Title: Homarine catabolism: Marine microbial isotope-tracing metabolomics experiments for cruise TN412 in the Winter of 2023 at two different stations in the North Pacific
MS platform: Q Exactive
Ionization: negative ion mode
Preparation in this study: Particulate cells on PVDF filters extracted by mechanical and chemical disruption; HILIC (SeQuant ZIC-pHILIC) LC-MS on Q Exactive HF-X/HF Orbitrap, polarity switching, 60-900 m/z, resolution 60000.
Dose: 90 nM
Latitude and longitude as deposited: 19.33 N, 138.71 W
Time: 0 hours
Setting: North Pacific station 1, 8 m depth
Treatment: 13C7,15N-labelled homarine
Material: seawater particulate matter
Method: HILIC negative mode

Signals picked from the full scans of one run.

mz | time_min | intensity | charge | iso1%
432.817 | 1.29 | 2.7e4 | - | -
206.163 | 1.31 | 3.7e4 | - | -
249.046 | 1.32 | 3.8e4 | - | -
298.943 | 1.34 | 1.9e5 | - | -
100.039 | 1.34 | 3.0e4 | - | -
85.998 | 1.34 | 2.6e4 | - | -
351.045 | 1.36 | 2.1e5 | - | -
365.061 | 1.36 | 9.1e4 | - | -
426.968 | 1.36 | 5.8e4 | - | -
96.976 | 1.39 | 2.6e4 | - | -
301.048 | 1.40 | 1.9e5 | - | -
315.064 | 1.40 | 9.4e4 | - | -
227.202 | 1.40 | 6.5e4 | - | -
371.078 | 1.42 | 5.5e4 | - | -
238.128 | 1.42 | 4.6e4 | - | -
80.916 | 1.42 | 3.8e4 | - | -
287.033 | 1.43 | 1.3e5 | - | -
387.170 | 1.43 | 9.3e4 | - | -
61.027 | 1.45 | 7.4e4 | - | -
117.018 | 1.46 | 3.3e4 | - | -
123.898 | 1.46 | 3.3e4 | - | -
61.017 | 1.48 | 1.4e5 | - | -
212.017 | 1.48 | 5.9e4 | - | -
239.129 | 1.48 | 5.2e4 | - | -
61.010 | 1.48 | 4.4e4 | - | -
61.115 | 1.49 | 2.1e5 | - | -
237.036 | 1.49 | 1.5e5 | - | -
212.876 | 1.49 | 6.3e4 | - | -
221.155 | 1.49 | 6.0e4 | - | -
334.897 | 1.49 | 3.5e4 | - | -
309.171 | 1.51 | 1.1e5 | - | -
211.278 | 1.51 | 6.6e4 | - | -
148.112 | 1.51 | 5.5e4 | - | -
96.976 | 1.51 | 3.4e4 | - | -
129.055 | 1.51 | 3.1e4 | - | -
141.001 | 1.54 | 1.4e5 | - | -
106.040 | 1.55 | 2.2e5 | - | -
329.128 | 1.55 | 7.7e4 | - | -
84.950 | 1.57 | 1.2e5 | - | -
283.630 | 1.57 | 4.9e4 | - | -
203.013 | 1.57 | 3.6e4 | - | -
226.988 | 1.57 | 3.3e4 | - | -
401.088 | 1.58 | 9.7e4 | - | -
185.154 | 1.58 | 7.1e4 | - | -
170.996 | 1.58 | 5.3e4 | - | -
227.092 | 1.58 | 5.1e4 | - | -
165.040 | 1.60 | 6.7e4 | - | -
283.638 | 1.60 | 5.6e4 | - | -
187.133 | 1.60 | 4.7e4 | - | -
214.082 | 1.61 | 2.2e5 | - | -
239.140 | 1.61 | 7.9e4 | - | -
212.134 | 1.61 | 6.9e4 | - | -
149.096 | 1.61 | 3.0e4 | - | -
160.949 | 1.63 | 5.4e4 | - | -
61.017 | 1.64 | 1.1e5 | - | -
288.998 | 1.64 | 7.9e4 | - | -
225.113 | 1.64 | 7.5e4 | - | -
63.999 | 1.64 | 7.2e4 | - | -
114.935 | 1.64 | 6.5e4 | - | -
71.013 | 1.64 | 5.4e4 | - | -
196.170 | 1.64 | 5.2e4 | - | -
226.984 | 1.66 | 4.1e4 | - | -
222.970 | 1.66 | 2.9e4 | - | -
313.145 | 1.67 | 5.2e4 | - | -
173.118 | 1.69 | 1.5e5 | - | -
199.043 | 1.69 | 6.7e4 | - | -
473.283 | 1.69 | 5.6e4 | - | -
184.007 | 1.69 | 4.8e4 | - | -
114.935 | 1.71 | 8.4e4 | - | -
129.015 | 1.71 | 3.3e4 | - | -
87.008 | 1.71 | 2.9e4 | - | -
199.097 | 1.72 | 8.5e4 | - | -
153.091 | 1.72 | 4.0e4 | - | -
116.934 | 1.72 | 3.9e4 | - | -
225.007 | 1.74 | 7.3e4 | - | -
119.049 | 1.74 | 5.3e4 | - | -
221.082 | 1.74 | 3.8e4 | - | -
271.086 | 1.75 | 6.5e4 | - | -
100.039 | 1.75 | 2.7e4 | - | -
61.037 | 1.77 | 4.1e4 | - | -
459.188 | 1.77 | 4.1e4 | - | -
350.871 | 1.77 | 3.2e4 | - | -
227.202 | 1.77 | 3.2e4 | - | -
177.092 | 1.78 | 9.4e4 | - | -
222.970 | 1.78 | 3.4e4 | - | -
334.897 | 1.78 | 3.3e4 | - | -
173.023 | 1.80 | 7.6e4 | - | -
311.187 | 1.80 | 5.9e4 | - | -
223.097 | 1.80 | 4.4e4 | - | -
160.084 | 1.80 | 4.2e4 | - | -
179.034 | 1.83 | 1.2e5 | - | -
61.027 | 1.83 | 7.2e4 | - | -
505.194 | 1.83 | 5.9e4 | - | -
165.091 | 1.83 | 4.2e4 | - | -
193.014 | 1.83 | 4.0e4 | - | -
61.017 | 1.87 | 1.7e5 | - | -
99.044 | 1.87 | 3.1e4 | - | -
115.003 | 1.87 | 2.7e4 | - | -
216.965 | 1.89 | 1.0e5 | - | -
185.118 | 1.89 | 3.2e4 | - | -
159.007 | 1.90 | 6.0e4 | - | -
123.899 | 1.90 | 3.1e4 | - | -
123.943 | 1.90 | 2.8e4 | - | -
180.840 | 1.93 | 1.8e5 | - | -
178.839 | 1.93 | 1.0e5 | - | -
197.082 | 1.93 | 8.3e4 | - | -
165.019 | 1.93 | 7.4e4 | - | -
320.717 | 1.93 | 3.9e4 | - | -
239.107 | 1.93 | 2.5e4 | - | -
392.847 | 1.95 | 1.8e5 | - | -
390.848 | 1.95 | 1.5e5 | - | -
383.882 | 1.95 | 1.2e5 | - | -
381.882 | 1.95 | 1.1e5 | - | -
604.852 | 1.95 | 1.1e5 | - | -
606.851 | 1.95 | 9.6e4 | - | -
135.044 | 1.95 | 8.6e4 | - | -
322.715 | 1.95 | 6.2e4 | - | -
394.845 | 1.95 | 4.9e4 | - | -
169.877 | 1.95 | 3.9e4 | - | -
178.843 | 1.97 | 1.8e5 | - | -
473.283 | 1.97 | 6.2e4 | - | -
114.935 | 1.97 | 6.2e4 | - | -
272.019 | 1.97 | 3.1e4 | - | -
350.871 | 1.98 | 3.4e4 | - | -
129.091 | 2.00 | 1.9e5 | - | -
283.630 | 2.00 | 3.6e4 | - | -
185.027 | 2.01 | 6.9e4 | - | -
329.125 | 2.03 | 5.7e4 | - | -
80.916 | 2.03 | 3.5e4 | - | -
213.964 | 2.04 | 3.7e4 | - | -
61.002 | 2.06 | 2.3e5 | - | -
112.985 | 2.06 | 1.1e5 | - | -
90.970 | 2.06 | 3.5e4 | - | -
173.118 | 2.06 | 2.8e4 | - | -
145.086 | 2.07 | 7.3e4 | - | -
171.102 | 2.09 | 1.2e5 | - | -
107.035 | 2.09 | 7.4e4 | - | -
91.029 | 2.09 | 6.6e4 | - | -
312.012 | 2.09 | 3.5e4 | - | -
182.931 | 2.09 | 2.2e4 | - | -
227.092 | 2.12 | 8.5e4 | - | -
206.163 | 2.12 | 3.9e4 | - | -
160.949 | 2.12 | 3.4e4 | - | -
193.108 | 2.13 | 1.2e5 | - | -
179.034 | 2.13 | 6.1e4 | - | -
222.970 | 2.13 | 3.9e4 | - | -
239.107 | 2.13 | 2.4e4 | - | -
224.985 | 2.15 | 1.9e5 | - | -
146.024 | 2.15 | 5.6e4 | - | -
334.897 | 2.15 | 3.6e4 | - | -
221.155 | 2.16 | 4.5e4 | - | -
138.019 | 2.18 | 1.3e5 | - | -
199.007 | 2.18 | 9.8e4 | - | -
255.088 | 2.18 | 3.0e4 | - | -
61.027 | 2.19 | 7.7e4 | - | -
137.023 | 2.21 | 9.8e4 | - | -
300.182 | 2.21 | 9.0e4 | - | -
74.990 | 2.22 | 1.6e5 | - | -
129.055 | 2.22 | 1.1e5 | - | -
283.119 | 2.22 | 1.0e5 | - | -
154.087 | 2.22 | 9.5e4 | - | -
375.130 | 2.22 | 8.8e4 | - | -
228.161 | 2.22 | 5.7e4 | - | -
183.102 | 2.22 | 5.1e4 | - | -
92.021 | 2.24 | 7.7e4 | - | -
199.097 | 2.24 | 3.7e4 | - | -
61.010 | 2.24 | 3.7e4 | - | -
78.918 | 2.24 | 3.4e4 | - | -
163.039 | 2.26 | 6.3e4 | - | -
305.125 | 2.27 | 1.6e5 | - | -
241.072 | 2.27 | 5.4e4 | - | -
87.008 | 2.27 | 3.0e4 | - | -
213.044 | 2.29 | 1.7e5 | - | -
157.086 | 2.29 | 1.4e5 | - | -
291.109 | 2.29 | 9.0e4 | - | -
431.244 | 2.29 | 6.4e4 | - | -
107.049 | 2.29 | 6.0e4 | - | -
379.117 | 2.29 | 4.9e4 | - | -
311.169 | 2.29 | 4.1e4 | - | -
227.202 | 2.29 | 2.9e4 | - | -
199.061 | 2.30 | 1.3e5 | - | -
61.017 | 2.30 | 9.5e4 | - | -
143.071 | 2.30 | 8.4e4 | - | -
208.110 | 2.30 | 5.1e4 | - | -
185.081 | 2.30 | 4.7e4 | - | -
171.066 | 2.30 | 4.2e4 | - | -
122.071 | 2.30 | 3.8e4 | - | -
127.076 | 2.30 | 3.1e4 | - | -
215.118 | 2.32 | 5.3e4 | - | -
204.124 | 2.32 | 4.0e4 | - | -
83.024 | 2.33 | 2.0e5 | - | -
98.955 | 2.33 | 1.3e5 | - | -
91.029 | 2.33 | 1.2e5 | - | -
123.055 | 2.33 | 5.2e4 | - | -
90.970 | 2.33 | 5.1e4 | - | -
120.056 | 2.33 | 4.9e4 | - | -
115.003 | 2.33 | 3.8e4 | - | -
61.002 | 2.35 | 1.4e5 | - | -
74.993 | 2.36 | 3.9e4 | - | -
79.956 | 2.36 | 3.8e4 | - | -
99.044 | 2.36 | 2.8e4 | - | -
334.897 | 2.36 | 2.5e4 | - | -
206.047 | 2.41 | 8.9e4 | - | -
184.007 | 2.41 | 4.5e4 | - | -
310.878 | 2.41 | 3.9e4 | - | -
82.960 | 2.41 | 3.4e4 | - | -
107.035 | 2.42 | 1.3e5 | - | -
109.040 | 2.42 | 1.0e5 | - | -
82.040 | 2.42 | 1.0e5 | - | -
66.008 | 2.42 | 8.5e4 | - | -
88.987 | 2.42 | 4.3e4 | - | -
114.935 | 2.44 | 4.5e4 | - | -
222.970 | 2.44 | 3.6e4 | - | -
350.870 | 2.45 | 4.2e4 | - | -
249.045 | 2.45 | 3.0e4 | - | -
157.011 | 2.47 | 3.8e4 | - | -
87.008 | 2.47 | 2.6e4 | - | -
144.975 | 2.48 | 4.9e4 | - | -
211.278 | 2.48 | 3.9e4 | - | -
212.876 | 2.48 | 3.4e4 | - | -
226.963 | 2.52 | 2.9e4 | - | -
94.029 | 2.53 | 9.2e4 | - | -
114.935 | 2.53 | 4.9e4 | - | -
312.012 | 2.53 | 4.9e4 | - | -
212.131 | 2.53 | 4.2e4 | - | -
95.975 | 2.56 | 4.3e4 | - | -
377.983 | 2.56 | 3.5e4 | - | -
209.045 | 2.58 | 9.7e4 | - | -
265.130 | 2.58 | 5.5e4 | - | -
283.630 | 2.58 | 3.9e4 | - | -
79.956 | 2.59 | 3.3e4 | - | -
141.001 | 2.61 | 8.9e4 | - | -
99.044 | 2.61 | 2.9e4 | - | -
114.935 | 2.62 | 6.5e4 | - | -
272.019 | 2.62 | 4.7e4 | - | -
184.007 | 2.64 | 3.9e4 | - | -
167.053 | 2.64 | 2.4e4 | - | -
101.023 | 2.65 | 2.8e4 | - | -
170.996 | 2.67 | 6.6e4 | - | -
132.056 | 2.67 | 3.2e4 | - | -
162.902 | 2.68 | 5.1e4 | - | -
221.155 | 2.68 | 3.9e4 | - | -
80.916 | 2.68 | 3.6e4 | - | -
138.941 | 2.68 | 3.6e4 | - | -
164.899 | 2.70 | 5.7e4 | - | -
135.944 | 2.71 | 1.4e5 | - | -
206.163 | 2.71 | 3.0e4 | - | -
94.037 | 2.73 | 3.0e4 | - | -
212.877 | 2.75 | 3.4e4 | - | -
114.935 | 2.76 | 7.3e4 | - | -
334.897 | 2.78 | 4.1e4 | - | -
101.980 | 2.78 | 3.2e4 | - | -
135.044 | 2.78 | 2.8e4 | - | -
72.008 | 2.79 | 2.8e4 | - | -
416.843 | 2.81 | 2.7e4 | - | -
61.027 | 2.82 | 7.7e4 | - | -
117.928 | 2.84 | 5.8e4 | - | -
311.169 | 2.84 | 4.1e4 | - | -
61.008 | 2.85 | 3.7e4 | - | -
93.017 | 2.85 | 2.9e4 | - | -
61.002 | 2.87 | 7.6e4 | - | -
139.975 | 2.87 | 3.3e4 | - | -
83.024 | 2.90 | 1.5e5 | - | -
109.040 | 2.90 | 8.1e4 | - | -
91.029 | 2.90 | 6.1e4 | - | -
212.017 | 2.90 | 5.0e4 | - | -
283.629 | 2.90 | 3.7e4 | - | -
226.958 | 2.90 | 3.0e4 | - | -
222.970 | 2.90 | 2.2e4 | - | -
82.040 | 2.91 | 5.3e4 | - | -
157.012 | 2.91 | 3.7e4 | - | -
92.024 | 2.91 | 3.3e4 | - | -
95.975 | 2.93 | 5.0e4 | - | -
339.905 | 2.94 | 8.4e4 | - | -
116.933 | 2.94 | 5.8e4 | - | -
227.202 | 2.94 | 3.2e4 | - | -
114.935 | 2.96 | 1.0e5 | - | -
109.009 | 2.96 | 4.5e4 | - | -
337.906 | 2.98 | 2.2e5 | - | -
154.998 | 2.98 | 3.5e4 | - | -
156.996 | 2.98 | 2.9e4 | - | -
248.900 | 2.98 | 2.6e4 | - | -
152.986 | 2.99 | 5.1e4 | - | -
80.916 | 2.99 | 2.8e4 | - | -
141.001 | 3.02 | 9.4e4 | - | -
61.027 | 3.02 | 7.7e4 | - | -
143.071 | 3.02 | 2.2e4 | - | -
211.278 | 3.05 | 4.2e4 | - | -
250.037 | 3.05 | 3.2e4 | - | -
61.037 | 3.07 | 4.2e4 | - | -
310.878 | 3.07 | 3.6e4 | - | -
123.901 | 3.08 | 3.5e4 | - | -
144.975 | 3.10 | 3.9e4 | - | -
325.185 | 3.11 | 3.5e4 | - | -
61.036 | 3.13 | 8.9e4 | - | -
283.630 | 3.13 | 3.9e4 | - | -
157.086 | 3.13 | 3.4e4 | - | -
99.044 | 3.13 | 3.2e4 | - | -
226.954 | 3.13 | 3.0e4 | - | -
61.027 | 3.14 | 7.6e4 | - | -
227.202 | 3.17 | 3.1e4 | - | -
294.904 | 3.17 | 2.8e4 | - | -
214.081 | 3.19 | 1.6e5 | - | -
125.035 | 3.19 | 7.2e4 | - | -
61.002 | 3.22 | 1.7e5 | - | -
124.990 | 3.22 | 9.4e4 | - | -
114.935 | 3.22 | 8.9e4 | - | -
336.328 | 3.22 | 8.3e4 | - | -
212.018 | 3.22 | 4.9e4 | - | -
222.970 | 3.22 | 3.0e4 | - | -
90.970 | 3.22 | 2.4e4 | - | -
212.876 | 3.24 | 3.3e4 | - | -
79.956 | 3.24 | 2.8e4 | - | -
123.946 | 3.25 | 3.1e4 | - | -
143.071 | 3.28 | 3.7e4 | - | -
114.935 | 3.30 | 1.0e5 | - | -
71.013 | 3.31 | 4.0e4 | - | -
114.935 | 3.33 | 8.3e4 | - | -
248.900 | 3.33 | 3.6e4 | - | -
272.019 | 3.34 | 5.9e4 | - | -
61.037 | 3.34 | 4.0e4 | - | -
219.175 | 3.34 | 2.7e4 | - | -
95.985 | 3.36 | 4.0e4 | - | -
377.983 | 3.36 | 3.8e4 | - | -
72.008 | 3.37 | 4.1e4 | - | -
80.916 | 3.37 | 3.8e4 | - | -
212.876 | 3.39 | 4.4e4 | - | -
87.008 | 3.39 | 3.8e4 | - | -
138.941 | 3.42 | 3.1e4 | - | -
120.056 | 3.42 | 3.1e4 | - | -
61.017 | 3.45 | 1.1e5 | - | -
141.001 | 3.45 | 8.2e4 | - | -
157.086 | 3.45 | 3.2e4 | - | -
109.040 | 3.47 | 1.3e5 | - | -
127.003 | 3.47 | 5.3e4 | - | -
132.056 | 3.47 | 4.7e4 | - | -
250.037 | 3.47 | 3.7e4 | - | -
92.024 | 3.47 | 2.7e4 | - | -
82.960 | 3.48 | 4.3e4 | - | -
311.169 | 3.50 | 4.3e4 | - | -
226.950 | 3.50 | 2.6e4 | - | -
214.080 | 3.51 | 1.5e5 | - | -
209.045 | 3.51 | 1.0e5 | - | -
283.630 | 3.51 | 4.1e4 | - | -
219.175 | 3.51 | 3.4e4 | - | -
94.037 | 3.51 | 3.3e4 | - | -
117.055 | 3.51 | 3.1e4 | - | -
312.012 | 3.53 | 4.7e4 | - | -
249.046 | 3.53 | 3.5e4 | - | -
143.071 | 3.53 | 2.9e4 | - | -
222.970 | 3.56 | 3.6e4 | - | -
83.024 | 3.57 | 2.3e5 | - | -
107.035 | 3.57 | 1.1e5 | - | -
91.029 | 3.57 | 9.3e4 | - | -
61.027 | 3.57 | 7.7e4 | - | -
139.975 | 3.57 | 3.8e4 | - | -
212.132 | 3.61 | 5.0e4 | - | -
90.970 | 3.61 | 2.7e4 | - | -
129.055 | 3.64 | 4.8e4 | - | -
148.112 | 3.65 | 4.7e4 | - | -
357.062 | 3.65 | 3.4e4 | - | -
80.916 | 3.65 | 3.4e4 | - | -
123.948 | 3.65 | 2.7e4 | - | -
212.876 | 3.67 | 3.7e4 | - | -
123.880 | 3.67 | 1.9e4 | - | -
82.960 | 3.68 | 3.0e4 | - | -
99.044 | 3.70 | 3.2e4 | - | -
103.998 | 3.71 | 5.3e4 | - | -
184.007 | 3.71 | 4.3e4 | - | -
239.113 | 3.71 | 3.9e4 | - | -
265.130 | 3.73 | 5.8e4 | - | -
152.034 | 3.73 | 3.2e4 | - | -
226.947 | 3.76 | 2.8e4 | - | -
221.155 | 3.84 | 4.4e4 | - | -
196.910 | 3.84 | 4.2e4 | - | -
250.037 | 3.84 | 3.3e4 | - | -
222.970 | 3.84 | 2.9e4 | - | -
113.060 | 3.84 | 2.2e4 | - | -
133.991 | 3.85 | 6.8e4 | - | -
211.278 | 3.85 | 4.5e4 | - | -
61.036 | 3.87 | 9.1e4 | - | -
123.901 | 3.88 | 3.4e4 | - | -
72.008 | 3.88 | 2.6e4 | - | -
61.003 | 3.90 | 7.4e4 | - | -
283.630 | 3.90 | 3.4e4 | - | -
87.008 | 3.91 | 3.7e4 | - | -
146.965 | 3.93 | 1.9e5 | - | -
188.939 | 3.93 | 1.4e5 | - | -
228.932 | 3.93 | 1.3e5 | - | -
114.935 | 3.93 | 7.3e4 | - | -
144.975 | 3.93 | 4.2e4 | - | -
227.202 | 3.93 | 3.3e4 | - | -
135.944 | 3.95 | 1.6e5 | - | -
206.163 | 3.96 | 3.2e4 | - | -
129.055 | 3.98 | 5.5e4 | - | -
114.935 | 3.99 | 6.8e4 | - | -
249.098 | 3.99 | 4.8e4 | - | -
325.185 | 3.99 | 2.6e4 | - | -
377.984 | 3.99 | 2.4e4 | - | -
96.959 | 4.01 | 9.0e4 | - | -
